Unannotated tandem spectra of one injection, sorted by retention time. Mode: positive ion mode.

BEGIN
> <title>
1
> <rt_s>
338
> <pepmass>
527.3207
m/z;相対強度
527.3232;1.000
125.0951;0.772
143.1084;0.500
107.0853;0.495
509.3146;0.440
525.3165;0.394
471.3466;0.380
385.2184;0.372
239.1572;0.348
159.1160;0.340
525.3660;0.340
127.1123;0.337
223.1705;0.329
293.2121;0.329
155.1045;0.315
279.2353;0.315
508.3351;0.302
321.2416;0.296
215.1394;0.293
173.1303;0.288
473.3564;0.288
179.1050;0.285
END

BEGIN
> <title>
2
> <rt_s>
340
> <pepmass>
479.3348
m/z;相対強度
461.3254;1.000
479.3360;0.591
443.3125;0.588
459.3068;0.575
137.0933;0.514
155.1097;0.476
445.2898;0.476
149.0999;0.470
463.2625;0.450
209.1525;0.447
477.3298;0.428
125.0947;0.425
193.1262;0.422
163.1121;0.409
167.0783;0.409
462.3246;0.403
133.0989;0.399
387.1484;0.386
418.2945;0.380
127.1123;0.377
157.1021;0.364
477.2888;0.364
END

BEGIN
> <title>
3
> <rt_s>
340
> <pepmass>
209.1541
m/z;相対強度
151.1119;1.000
179.0878;0.956
125.0969;0.913
153.0879;0.869
191.1410;0.713
107.0864;0.704
152.1138;0.695
173.1316;0.643
167.1475;0.634
143.0582;0.617
191.1154;0.617
149.0960;0.609
81.0705;0.565
133.1051;0.565
163.1468;0.530
105.0362;0.522
191.0055;0.522
99.0800;0.513
103.0530;0.495
135.1202;0.495
181.1033;0.495
95.0812;0.478
END

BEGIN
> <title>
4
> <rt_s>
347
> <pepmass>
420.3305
m/z;相対強度
420.3311;1.000
402.3215;0.181
162.0792;0.132
132.0645;0.118
118.0827;0.117
95.0852;0.112
102.0522;0.112
218.1541;0.107
279.2285;0.107
93.0704;0.101
137.0950;0.099
109.0625;0.098
307.1913;0.096
356.3181;0.096
383.2615;0.095
120.0626;0.093
385.2515;0.093
98.0575;0.089
165.0925;0.087
191.1098;0.085
116.0704;0.084
401.2676;0.082
END

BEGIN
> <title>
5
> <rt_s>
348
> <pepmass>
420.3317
m/z;相対強度
420.3316;1.000
162.0748;0.368
165.0915;0.220
116.0715;0.209
265.1862;0.201
403.2400;0.198
109.1028;0.185
223.1297;0.173
293.2188;0.148
215.1431;0.135
418.2735;0.133
263.2009;0.126
147.1160;0.124
261.1376;0.122
153.0936;0.118
374.3300;0.118
384.3102;0.117
259.1702;0.115
99.0799;0.114
135.1224;0.113
383.2784;0.113
325.2740;0.111
END

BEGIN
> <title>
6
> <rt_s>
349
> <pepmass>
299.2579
m/z;相対強度
281.2473;1.000
245.2275;0.972
121.1032;0.770
281.2128;0.737
113.0961;0.687
109.1004;0.601
97.0640;0.543
279.2309;0.543
257.2436;0.506
212.1763;0.502
263.2326;0.490
253.1953;0.477
182.1114;0.473
280.2383;0.461
96.0891;0.453
95.0870;0.428
125.1316;0.420
141.1248;0.420
143.1057;0.411
209.1926;0.387
138.1387;0.383
149.0935;0.379
END

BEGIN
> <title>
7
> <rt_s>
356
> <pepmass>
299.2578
m/z;相対強度
281.2070;1.000
151.1151;0.900
299.2549;0.861
155.1073;0.846
137.0956;0.831
97.1021;0.815
135.1187;0.800
257.2429;0.785
127.1132;0.777
279.2266;0.715
109.1007;0.669
263.2059;0.646
141.1264;0.639
263.2367;0.639
93.0695;0.615
243.2153;0.592
281.1819;0.592
165.0900;0.584
219.2130;0.577
210.1627;0.569
234.2331;0.562
280.2055;0.562
END

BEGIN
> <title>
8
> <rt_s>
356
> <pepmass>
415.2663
m/z;相対強度
415.2668;1.000
171.1043;0.067
107.0872;0.063
191.1049;0.062
413.2748;0.050
413.3275;0.046
213.1639;0.045
239.1661;0.043
187.1330;0.043
145.1055;0.042
381.3131;0.042
396.2801;0.042
165.0721;0.041
227.1752;0.041
123.1235;0.040
209.1512;0.040
221.1509;0.040
119.0851;0.038
157.1618;0.038
124.0828;0.038
177.1238;0.037
185.0835;0.037
END

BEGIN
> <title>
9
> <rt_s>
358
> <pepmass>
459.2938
m/z;相対強度
459.2921;1.000
443.3502;0.162
443.3026;0.121
133.1011;0.120
141.0584;0.087
155.1089;0.085
127.1106;0.082
457.3391;0.079
143.0684;0.077
275.0919;0.077
457.2946;0.075
442.3152;0.074
457.3300;0.072
123.1192;0.072
95.0885;0.071
251.1950;0.071
341.2002;0.070
423.3082;0.069
219.1349;0.069
439.3031;0.067
162.1049;0.066
191.1072;0.066
END

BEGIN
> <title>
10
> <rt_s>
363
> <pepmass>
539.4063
m/z;相対強度
267.1724;1.000
98.9840;0.740
211.1099;0.489
155.0472;0.394
268.1755;0.108
255.1428;0.072
519.3282;0.067
537.3433;0.065
212.1143;0.062
227.1665;0.056
143.1057;0.055
521.3481;0.055
227.1260;0.054
519.2837;0.054
522.3145;0.051
100.9875;0.050
221.1487;0.048
111.0790;0.046
123.1165;0.046
245.1393;0.044
126.0974;0.042
207.1395;0.042
END

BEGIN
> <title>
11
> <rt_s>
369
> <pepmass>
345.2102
m/z;相対強度
345.2138;1.000
327.1955;0.952
133.1012;0.696
171.1187;0.504
328.2006;0.426
307.2632;0.391
301.9986;0.361
121.0705;0.352
79.0551;0.348
89.0612;0.344
101.0623;0.335
241.0963;0.309
123.1192;0.304
262.1862;0.304
151.0272;0.300
255.1458;0.300
257.1503;0.300
95.0868;0.296
192.0345;0.296
147.1145;0.287
282.2332;0.283
312.8490;0.283
END

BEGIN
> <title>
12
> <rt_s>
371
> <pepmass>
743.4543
m/z;相対強度
227.1259;1.000
399.2391;0.523
293.2086;0.510
397.2217;0.483
415.2326;0.461
125.0967;0.399
707.4245;0.300
257.1885;0.279
569.3312;0.272
438.2562;0.213
246.1416;0.205
587.3422;0.196
740.4750;0.193
690.4284;0.190
455.2570;0.186
708.4451;0.183
607.3510;0.181
729.4243;0.181
171.1018;0.178
143.1041;0.176
570.3389;0.176
589.3412;0.169
END

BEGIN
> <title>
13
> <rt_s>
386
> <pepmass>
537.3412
m/z;相対強度
537.3398;1.000
275.2003;0.296
534.3682;0.219
519.3261;0.193
227.1286;0.167
125.0952;0.158
245.1387;0.155
520.3373;0.143
121.0675;0.142
225.1509;0.141
93.0690;0.140
237.2196;0.130
209.1574;0.130
504.3268;0.126
521.3445;0.125
177.1232;0.117
521.3126;0.114
213.1169;0.111
221.1418;0.110
247.1345;0.109
522.3585;0.109
535.3550;0.109
END

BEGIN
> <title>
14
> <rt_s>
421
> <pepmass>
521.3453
m/z;相対強度
521.3453;1.000
507.3771;0.062
519.3250;0.061
518.3726;0.055
222.1906;0.051
421.2169;0.050
135.1159;0.047
519.3742;0.045
225.1149;0.044
311.2615;0.041
97.0648;0.040
487.3400;0.039
504.3881;0.039
177.0913;0.035
250.1530;0.035
161.0686;0.034
308.2385;0.034
501.3367;0.033
186.1271;0.033
163.0756;0.032
287.1200;0.032
133.0667;0.032
END

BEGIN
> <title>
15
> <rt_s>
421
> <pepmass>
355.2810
m/z;相対強度
355.2823;1.000
136.1231;0.139
335.2932;0.104
353.3027;0.104
331.3088;0.094
332.3070;0.087
200.1250;0.086
109.1042;0.080
353.3518;0.068
133.1003;0.057
123.1213;0.056
82.0742;0.055
313.2909;0.053
278.1366;0.051
93.0730;0.050
308.2769;0.049
208.2132;0.047
187.1293;0.047
222.0472;0.047
83.0496;0.045
191.1785;0.045
179.1805;0.044
END

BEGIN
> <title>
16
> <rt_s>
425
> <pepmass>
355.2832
m/z;相対強度
355.2804;1.000
319.2647;0.220
97.1016;0.193
291.2688;0.114
331.3108;0.103
337.2783;0.102
76.0405;0.097
327.2015;0.089
117.8431;0.088
93.0705;0.087
81.0707;0.085
107.1040;0.085
145.0949;0.084
147.0831;0.084
151.1175;0.084
335.2898;0.084
113.0773;0.079
287.2514;0.079
139.0725;0.077
83.0841;0.076
247.1530;0.076
136.0809;0.074
END

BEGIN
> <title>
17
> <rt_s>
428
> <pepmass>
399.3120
m/z;相対強度
399.3077;1.000
245.0678;0.109
193.0855;0.095
95.0868;0.093
363.3211;0.091
217.1926;0.088
299.1605;0.087
177.0940;0.085
397.3243;0.084
127.0739;0.080
381.2928;0.071
289.3072;0.068
397.2328;0.067
127.1128;0.066
259.2138;0.063
381.2314;0.063
260.2102;0.061
119.0873;0.060
177.1337;0.060
173.1244;0.058
163.1443;0.057
397.3717;0.057
END

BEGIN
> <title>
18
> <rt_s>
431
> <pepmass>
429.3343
m/z;相対強度
429.3340;1.000
159.1176;0.358
427.2995;0.283
413.3767;0.281
395.3637;0.237
175.1127;0.222
225.1269;0.198
395.2967;0.193
109.1020;0.177
185.1332;0.172
289.2183;0.171
201.1690;0.160
427.3534;0.151
279.1755;0.146
125.0991;0.145
163.1094;0.145
393.3092;0.144
393.3466;0.144
411.3232;0.140
413.3038;0.138
273.2529;0.129
427.4681;0.127
END

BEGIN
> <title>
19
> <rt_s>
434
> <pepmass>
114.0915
m/z;相対強度
114.0917;1.000
92.5024;0.112
END

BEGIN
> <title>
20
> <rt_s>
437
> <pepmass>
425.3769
m/z;相対強度
409.3134;1.000
409.3539;0.878
191.1803;0.774
407.3712;0.774
245.2190;0.707
149.0224;0.634
173.0974;0.616
410.3095;0.604
407.2834;0.579
157.0745;0.567
217.1958;0.561
423.3109;0.549
245.1848;0.530
191.1052;0.525
89.0616;0.512
161.1317;0.512
285.1889;0.500
215.1139;0.488
407.3314;0.488
135.1164;0.476
115.0393;0.463
127.1194;0.457
END

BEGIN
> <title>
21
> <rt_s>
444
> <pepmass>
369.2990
m/z;相対強度
369.2980;1.000
351.2917;0.407
137.1335;0.365
293.2856;0.311
121.1018;0.305
333.2763;0.254
227.1837;0.237
161.1343;0.222
350.2152;0.222
342.2106;0.219
279.1289;0.216
136.1134;0.213
250.1688;0.213
263.1623;0.213
322.6754;0.204
351.3993;0.204
99.0423;0.195
350.3045;0.195
159.1318;0.192
191.1840;0.186
86.0972;0.183
97.0613;0.183
END

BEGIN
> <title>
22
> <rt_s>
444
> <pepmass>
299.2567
m/z;相対強度
256.2637;1.000
257.2663;0.631
253.2541;0.111
258.2657;0.109
141.0913;0.078
281.2484;0.061
239.2415;0.057
283.2960;0.048
111.0781;0.047
282.2516;0.046
183.1395;0.045
217.0983;0.044
96.0910;0.041
276.1542;0.041
137.1335;0.041
245.2375;0.040
179.1795;0.039
146.0626;0.039
267.1635;0.039
127.1172;0.038
279.2684;0.038
253.8168;0.038
END

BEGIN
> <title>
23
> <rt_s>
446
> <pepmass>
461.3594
m/z;相対強度
443.3533;1.000
415.3493;0.632
459.3535;0.614
173.1338;0.572
443.3194;0.493
459.3109;0.488
412.3297;0.484
399.3171;0.451
153.0896;0.437
327.2347;0.437
429.3363;0.419
427.3579;0.409
275.2697;0.400
147.1186;0.395
423.3244;0.381
424.3442;0.381
425.3370;0.367
442.3705;0.367
445.3292;0.367
442.3313;0.363
406.4101;0.358
111.1150;0.349
END

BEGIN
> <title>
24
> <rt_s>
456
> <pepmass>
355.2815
m/z;相対強度
355.2836;1.000
121.1068;0.172
338.3440;0.147
121.0674;0.124
136.1180;0.124
209.1149;0.110
77.0083;0.108
339.2867;0.105
303.3160;0.104
324.2056;0.102
335.3280;0.102
333.7063;0.097
179.1475;0.094
149.1347;0.089
171.1186;0.089
221.0766;0.082
159.1142;0.080
140.0895;0.079
99.0680;0.078
342.1995;0.078
125.1280;0.077
242.1282;0.077
END

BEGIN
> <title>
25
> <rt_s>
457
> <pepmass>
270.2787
m/z;相対強度
270.2785;1.000
119.0807;0.085
195.1267;0.082
130.1158;0.077
108.0484;0.076
172.1734;0.076
111.0802;0.074
200.1967;0.074
187.1197;0.070
96.0891;0.066
81.0687;0.063
171.1004;0.062
229.2229;0.060
111.1158;0.059
116.1143;0.059
225.1626;0.059
102.0925;0.058
177.1627;0.058
231.1260;0.057
246.2225;0.055
175.1416;0.053
253.1111;0.052
END

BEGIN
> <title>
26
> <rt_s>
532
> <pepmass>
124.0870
m/z;相対強度
124.0868;1.000
107.0609;0.022
END

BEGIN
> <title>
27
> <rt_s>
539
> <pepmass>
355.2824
m/z;相対強度
355.2827;1.000
353.3537;0.020
135.1202;0.016
185.0060;0.014
264.1210;0.014
335.1425;0.014
112.1219;0.013
244.1152;0.013
123.1169;0.012
332.3423;0.012
339.3189;0.012
83.0859;0.012
195.2156;0.012
336.2899;0.011
353.2676;0.011
297.3045;0.011
339.2274;0.011
101.0607;0.010
207.1160;0.010
285.2737;0.010
332.3061;0.010
304.3245;0.010
END

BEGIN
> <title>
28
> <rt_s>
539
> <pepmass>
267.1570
m/z;相対強度
267.1573;1.000
186.1121;0.118
172.0983;0.078
249.1479;0.062
250.1508;0.060
101.0557;0.057
208.0969;0.039
88.0487;0.033
163.0782;0.032
98.9859;0.031
211.1120;0.031
123.0838;0.027
200.1152;0.027
212.1068;0.026
228.0956;0.026
249.1103;0.025
251.1067;0.025
249.1852;0.024
227.1149;0.023
139.0726;0.022
194.0812;0.022
195.1184;0.022
END

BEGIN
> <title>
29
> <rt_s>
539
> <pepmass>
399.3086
m/z;相対強度
399.3091;1.000
299.1641;0.067
125.0947;0.060
397.3502;0.053
378.2135;0.052
133.1080;0.037
345.2034;0.037
81.0723;0.034
199.0724;0.034
267.2025;0.032
109.1007;0.030
254.0971;0.030
295.1455;0.029
214.0598;0.028
363.2514;0.028
193.1545;0.028
379.3549;0.028
307.2481;0.027
397.2564;0.027
364.7192;0.027
101.0967;0.026
161.1293;0.026
END

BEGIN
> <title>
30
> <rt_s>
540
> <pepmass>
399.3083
m/z;相対強度
399.3086;1.000
397.2903;0.066
161.1332;0.049
299.1575;0.046
355.0797;0.040
397.3412;0.039
135.1248;0.034
95.0861;0.031
110.1060;0.031
199.0824;0.030
381.3205;0.030
397.3743;0.030
81.0669;0.030
220.1170;0.029
203.1866;0.029
333.1837;0.029
172.0941;0.028
125.0935;0.026
143.0058;0.024
397.1676;0.024
242.1623;0.024
82.0724;0.023
END

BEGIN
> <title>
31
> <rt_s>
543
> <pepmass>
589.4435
m/z;相対強度
589.4407;1.000
269.2494;0.141
587.4194;0.135
279.2272;0.095
313.2344;0.090
463.3053;0.074
243.1597;0.045
413.3793;0.045
579.4089;0.045
254.2860;0.044
208.1359;0.044
289.1686;0.043
586.4117;0.043
243.1131;0.042
586.4497;0.041
582.4659;0.039
396.3537;0.039
439.2533;0.039
587.2325;0.038
209.1640;0.037
221.1921;0.037
391.2134;0.037
END

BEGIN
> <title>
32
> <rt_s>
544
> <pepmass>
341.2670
m/z;相対強度
341.2679;1.000
339.3492;0.104
301.1438;0.096
284.2977;0.067
323.2331;0.059
310.1859;0.058
281.1122;0.049
138.1341;0.046
171.1188;0.046
267.1637;0.046
339.2056;0.045
143.0820;0.042
86.1028;0.040
281.1455;0.040
141.0915;0.039
253.1461;0.039
297.1574;0.038
339.2899;0.038
266.0892;0.036
296.2020;0.031
127.0905;0.010
END

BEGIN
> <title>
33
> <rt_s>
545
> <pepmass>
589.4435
m/z;相対強度
589.4416;1.000
587.4244;0.178
269.2430;0.081
313.2327;0.081
312.2587;0.075
279.2314;0.073
586.4462;0.072
331.1955;0.071
305.1688;0.068
333.1718;0.054
133.0875;0.052
477.8578;0.051
406.2260;0.049
573.9380;0.047
586.9551;0.047
147.1146;0.047
463.3548;0.047
206.1960;0.046
335.2810;0.046
209.1209;0.044
142.1691;0.043
314.2795;0.043
END

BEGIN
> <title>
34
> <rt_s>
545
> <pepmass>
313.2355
m/z;相対強度
313.2365;1.000
311.2548;0.098
295.2174;0.076
237.1063;0.073
107.0836;0.071
295.1901;0.071
255.2094;0.069
126.9695;0.068
212.1156;0.068
251.0565;0.068
243.2434;0.067
212.0896;0.057
271.2638;0.057
276.2058;0.054
269.2735;0.053
311.1566;0.049
199.1014;0.048
297.1985;0.046
177.1550;0.044
147.1170;0.042
293.1715;0.037
255.2380;0.030
END

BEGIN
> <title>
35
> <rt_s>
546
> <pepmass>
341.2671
m/z;相対強度
341.2671;1.000
339.2440;0.158
217.1248;0.094
92.0632;0.084
313.1410;0.084
255.1522;0.082
110.0998;0.081
301.1475;0.080
282.2332;0.078
105.0708;0.076
301.0734;0.076
339.3044;0.076
322.1723;0.075
156.1367;0.073
272.2043;0.066
304.3108;0.066
299.1379;0.063
211.0341;0.060
305.2339;0.059
299.0313;0.058
302.1489;0.058
225.0345;0.057
END

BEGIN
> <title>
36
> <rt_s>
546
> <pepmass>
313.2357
m/z;相対強度
313.2353;1.000
311.2511;0.069
149.0256;0.061
127.1128;0.060
311.2231;0.059
111.1201;0.057
167.1450;0.056
200.0871;0.052
95.0881;0.051
196.1167;0.051
130.1567;0.051
295.2310;0.051
281.1454;0.047
211.0889;0.047
260.2102;0.047
195.1157;0.046
253.1492;0.045
292.0832;0.044
293.2089;0.044
267.1766;0.043
188.0797;0.042
295.1905;0.040
END

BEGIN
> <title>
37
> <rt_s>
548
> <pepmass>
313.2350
m/z;相対強度
313.2352;1.000
115.9637;0.104
261.1280;0.099
99.1333;0.095
218.0865;0.091
211.1639;0.077
295.2008;0.076
311.3140;0.072
311.1767;0.068
267.9861;0.066
117.9574;0.065
139.9860;0.064
168.1126;0.060
311.2123;0.060
272.2007;0.057
123.0904;0.047
311.2614;0.040
310.7250;0.035
308.8565;0.030
177.1283;0.023
189.8148;0.022
122.1526;0.016
END

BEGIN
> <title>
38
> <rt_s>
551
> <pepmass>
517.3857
m/z;相対強度
517.3879;1.000
233.1143;0.423
235.1297;0.309
195.1404;0.258
515.3816;0.173
515.4058;0.144
261.1428;0.108
231.1002;0.095
514.4149;0.094
275.1440;0.083
404.2883;0.081
331.3570;0.076
400.3089;0.076
172.1003;0.075
479.3052;0.075
514.9367;0.075
254.1905;0.074
256.0672;0.073
479.3667;0.073
198.0701;0.072
276.1573;0.072
286.2177;0.072
END

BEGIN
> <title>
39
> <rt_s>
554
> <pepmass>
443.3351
m/z;相対強度
443.3347;1.000
441.3065;0.075
441.3642;0.066
315.3117;0.065
233.1889;0.057
410.3553;0.057
199.1490;0.056
325.6644;0.055
113.0607;0.052
202.1593;0.052
207.1705;0.052
177.1681;0.048
231.1352;0.048
236.1551;0.048
346.3125;0.048
397.3677;0.048
407.2803;0.046
85.0288;0.045
191.1731;0.045
427.3490;0.045
123.1192;0.044
163.1470;0.044
END

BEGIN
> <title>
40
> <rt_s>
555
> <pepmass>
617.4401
m/z;相対強度
617.4387;1.000
615.4784;0.861
333.1696;0.134
133.0852;0.085
614.4707;0.085
307.1917;0.065
409.3400;0.061
615.0853;0.061
89.0628;0.057
334.1691;0.056
117.0912;0.053
116.0909;0.051
421.2478;0.050
501.3994;0.049
615.6277;0.049
364.2110;0.046
463.1580;0.046
507.3285;0.046
390.4433;0.045
281.2397;0.044
196.1223;0.044
479.4324;0.042
END

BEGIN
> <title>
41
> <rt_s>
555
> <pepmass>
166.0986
m/z;相対強度
124.0864;1.000
166.0992;0.982
125.0801;0.333
125.1103;0.141
123.0884;0.123
149.0863;0.120
124.0364;0.085
84.0400;0.051
END

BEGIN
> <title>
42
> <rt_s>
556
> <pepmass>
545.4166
m/z;相対強度
545.4161;1.000
261.1482;0.847
267.1573;0.175
289.1880;0.173
543.4007;0.161
269.2164;0.131
291.1892;0.130
262.1461;0.120
464.3225;0.120
313.2403;0.114
102.0585;0.112
355.2935;0.112
183.1048;0.089
542.3677;0.089
321.2881;0.086
377.2247;0.086
281.2523;0.085
164.1209;0.084
265.1734;0.084
543.3348;0.080
172.1040;0.078
487.3172;0.078
END

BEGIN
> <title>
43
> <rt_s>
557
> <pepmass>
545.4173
m/z;相対強度
545.4177;1.000
261.1458;0.685
289.1823;0.183
267.1571;0.172
262.1501;0.151
543.8665;0.110
268.1167;0.106
543.3733;0.103
543.9082;0.103
542.3935;0.091
179.0732;0.090
119.0874;0.086
380.4053;0.086
528.4506;0.084
233.1132;0.083
505.4005;0.083
302.1370;0.081
462.3669;0.081
108.0837;0.080
543.4315;0.076
126.0795;0.074
193.1547;0.074
END

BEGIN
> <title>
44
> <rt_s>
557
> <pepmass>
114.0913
m/z;相対強度
114.0911;1.000
114.1308;0.115
114.0225;0.089
113.1051;0.042
END

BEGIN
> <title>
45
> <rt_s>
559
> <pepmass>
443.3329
m/z;相対強度
443.3348;1.000
441.3439;0.133
385.2396;0.074
299.1567;0.068
441.3112;0.066
207.0301;0.065
231.2257;0.065
402.3641;0.065
409.7471;0.065
403.2020;0.061
408.3720;0.061
107.0443;0.060
223.1713;0.056
422.3823;0.056
303.0495;0.054
424.4317;0.054
371.1329;0.053
315.1949;0.050
424.3334;0.050
245.2190;0.049
185.0546;0.048
423.3389;0.048
END

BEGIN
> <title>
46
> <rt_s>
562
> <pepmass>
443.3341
m/z;相対強度
443.3329;1.000
441.3565;0.128
441.1813;0.085
441.3133;0.084
155.1075;0.070
254.1084;0.067
123.1170;0.066
147.1217;0.065
112.0883;0.064
399.2600;0.063
221.1536;0.061
161.1268;0.056
290.0752;0.055
275.1213;0.054
165.0517;0.052
407.4367;0.050
213.1127;0.048
295.2412;0.048
205.1951;0.047
407.3806;0.047
237.1490;0.046
423.3541;0.046
END

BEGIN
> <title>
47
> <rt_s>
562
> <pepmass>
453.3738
m/z;相対強度
453.3804;1.000
175.1443;0.362
137.1329;0.334
116.0844;0.307
139.1195;0.283
101.0687;0.248
416.3654;0.241
213.1591;0.238
394.3557;0.238
172.1005;0.231
268.1295;0.228
176.0901;0.221
251.1635;0.221
187.1430;0.214
393.3474;0.214
180.1922;0.210
203.1781;0.200
242.2026;0.200
451.2407;0.197
123.0795;0.193
189.1581;0.193
228.1287;0.193
END

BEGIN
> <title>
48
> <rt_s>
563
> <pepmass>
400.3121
m/z;相対強度
400.3107;1.000
299.1607;0.106
135.1203;0.100
97.1034;0.096
236.1492;0.095
221.2276;0.091
300.1682;0.083
333.1695;0.081
161.1042;0.079
231.1474;0.078
242.9799;0.078
199.0665;0.075
179.0732;0.074
255.0965;0.072
156.1393;0.069
398.2958;0.068
327.2126;0.066
385.2752;0.065
243.0884;0.064
350.2639;0.062
396.2035;0.059
204.1713;0.058
END

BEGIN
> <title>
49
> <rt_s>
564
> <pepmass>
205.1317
m/z;相対強度
205.1303;1.000
148.0891;0.176
124.0895;0.174
190.1055;0.141
84.0801;0.130
188.1098;0.128
130.0887;0.126
146.0700;0.122
87.0406;0.117
171.0720;0.115
101.0585;0.111
177.1100;0.111
105.0709;0.096
122.0583;0.096
123.0531;0.094
164.0827;0.094
187.0969;0.094
144.0964;0.091
150.1149;0.089
121.0982;0.087
166.1263;0.087
197.1259;0.087
END

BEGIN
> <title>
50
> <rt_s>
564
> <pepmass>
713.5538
m/z;相対強度
713.5513;1.000
487.3262;0.431
488.3260;0.118
711.5380;0.077
711.4970;0.057
459.2923;0.049
460.3012;0.043
711.4404;0.043
259.1307;0.038
705.5390;0.036
710.6011;0.036
710.5123;0.034
710.5523;0.031
710.5285;0.030
214.1414;0.029
565.3500;0.029
281.1356;0.028
297.2774;0.028
420.3098;0.025
652.4719;0.025
711.1210;0.025
173.1375;0.024
END

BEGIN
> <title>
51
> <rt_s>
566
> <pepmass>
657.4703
m/z;相対強度
401.2307;1.000
657.4702;0.657
655.4997;0.279
654.4973;0.246
411.3612;0.152
402.2307;0.150
173.1539;0.103
412.3632;0.068
371.2328;0.067
399.2102;0.065
653.4944;0.063
359.2502;0.056
435.2263;0.054
293.2225;0.053
359.0806;0.051
655.9220;0.048
130.0955;0.047
169.0989;0.045
400.2737;0.044
410.2426;0.044
319.1477;0.043
619.4413;0.043
END

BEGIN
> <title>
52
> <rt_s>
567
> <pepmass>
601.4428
m/z;相対強度
601.4446;1.000
317.1731;0.981
599.4205;0.246
598.9056;0.242
598.3955;0.203
412.3646;0.168
319.1848;0.151
318.1743;0.145
598.4608;0.144
341.2918;0.102
97.1012;0.101
379.2386;0.098
599.3013;0.098
329.0525;0.096
398.2753;0.096
175.1327;0.095
295.1793;0.093
334.2114;0.093
342.2106;0.092
395.1946;0.092
556.5494;0.092
295.1489;0.090
END

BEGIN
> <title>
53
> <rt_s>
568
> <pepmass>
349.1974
m/z;相対強度
349.1979;1.000
151.0951;0.312
333.3018;0.287
334.3065;0.239
333.2045;0.206
347.1762;0.202
133.0874;0.191
152.0966;0.151
281.1286;0.149
316.2018;0.134
90.9791;0.129
251.1571;0.123
153.0986;0.121
291.1970;0.114
307.2481;0.114
281.1753;0.112
347.2230;0.112
264.1533;0.105
145.0983;0.103
312.1846;0.103
335.2807;0.103
113.1304;0.099
END

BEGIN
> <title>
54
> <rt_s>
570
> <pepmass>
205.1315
m/z;相対強度
205.1293;1.000
179.1398;0.330
122.0759;0.318
137.0941;0.264
176.1246;0.222
150.1028;0.215
130.0830;0.211
148.0856;0.211
160.9857;0.211
149.0524;0.203
188.1017;0.184
102.0605;0.176
146.0604;0.172
187.0970;0.169
190.0617;0.169
178.1195;0.165
162.0924;0.161
101.0588;0.119
178.0161;0.119
202.9574;0.092
188.0772;0.084
175.9874;0.038
END

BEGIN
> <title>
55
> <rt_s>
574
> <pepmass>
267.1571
m/z;相対強度
267.1571;1.000
186.1129;0.162
249.1480;0.095
101.0613;0.067
172.0954;0.063
133.0850;0.025
208.0927;0.024
87.0420;0.021
179.1022;0.020
231.1350;0.020
98.9849;0.019
187.1127;0.019
195.1294;0.019
197.1088;0.019
173.0985;0.018
99.0423;0.017
250.1529;0.017
185.1087;0.016
209.1120;0.015
265.1460;0.013
198.1289;0.012
247.0810;0.010
END

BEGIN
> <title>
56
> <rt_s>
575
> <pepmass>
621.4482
m/z;相対強度
621.4458;1.000
619.4492;0.248
211.0959;0.119
433.3435;0.097
269.2476;0.090
618.4757;0.082
216.9752;0.078
247.0936;0.075
618.1993;0.073
277.1693;0.072
295.1922;0.071
297.2787;0.067
365.1287;0.067
521.4717;0.067
247.8316;0.065
346.2012;0.065
195.1044;0.063
244.1648;0.061
371.2708;0.059
341.1779;0.057
575.5099;0.057
590.4087;0.057
END

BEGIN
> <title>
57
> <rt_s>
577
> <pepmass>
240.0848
m/z;相対強度
172.0960;1.000
240.0830;0.975
198.1049;0.340
123.0817;0.285
195.1130;0.265
144.1040;0.255
196.1167;0.255
158.0802;0.245
159.0843;0.240
223.1003;0.225
158.9689;0.215
194.0342;0.215
178.1486;0.165
181.2077;0.120
224.1497;0.100
181.1596;0.095
END

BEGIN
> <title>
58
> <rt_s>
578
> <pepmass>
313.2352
m/z;相対強度
313.2353;1.000
311.2529;0.086
267.1768;0.050
311.1310;0.047
162.9972;0.046
194.1618;0.045
279.2422;0.045
294.2722;0.043
195.0992;0.042
279.1458;0.040
191.0744;0.039
256.1186;0.039
311.1664;0.039
294.1324;0.038
255.1301;0.036
173.0748;0.035
247.0440;0.035
290.0755;0.035
311.2234;0.035
98.0951;0.034
107.0815;0.033
244.1186;0.033
END

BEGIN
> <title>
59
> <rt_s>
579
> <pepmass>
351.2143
m/z;相対強度
351.2135;1.000
349.1960;0.368
151.0955;0.216
333.2990;0.180
335.2794;0.169
333.1986;0.106
183.2205;0.098
334.3035;0.095
95.0843;0.093
196.1280;0.083
107.0713;0.081
140.0638;0.075
251.1322;0.075
125.1370;0.073
216.9200;0.072
80.9453;0.070
177.1127;0.069
291.2584;0.068
335.1574;0.068
195.1186;0.064
331.1840;0.064
133.0858;0.063
END

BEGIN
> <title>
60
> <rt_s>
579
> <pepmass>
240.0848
m/z;相対強度
240.0850;1.000
172.0981;0.473
158.0810;0.432
173.0983;0.398
186.9990;0.286
186.0596;0.282
156.0574;0.270
183.0672;0.228
90.9792;0.220
99.1157;0.220
112.0736;0.220
200.1126;0.216
143.1178;0.203
225.1212;0.191
181.1302;0.174
186.1084;0.162
197.1154;0.154
203.1443;0.116
END

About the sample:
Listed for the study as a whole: Homo sapiens, environmental samples
Instrument: maXis
Preparation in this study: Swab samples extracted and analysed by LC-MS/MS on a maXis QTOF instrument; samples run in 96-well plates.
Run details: material: house wall surface
Study: Amazon skin and environmental samples
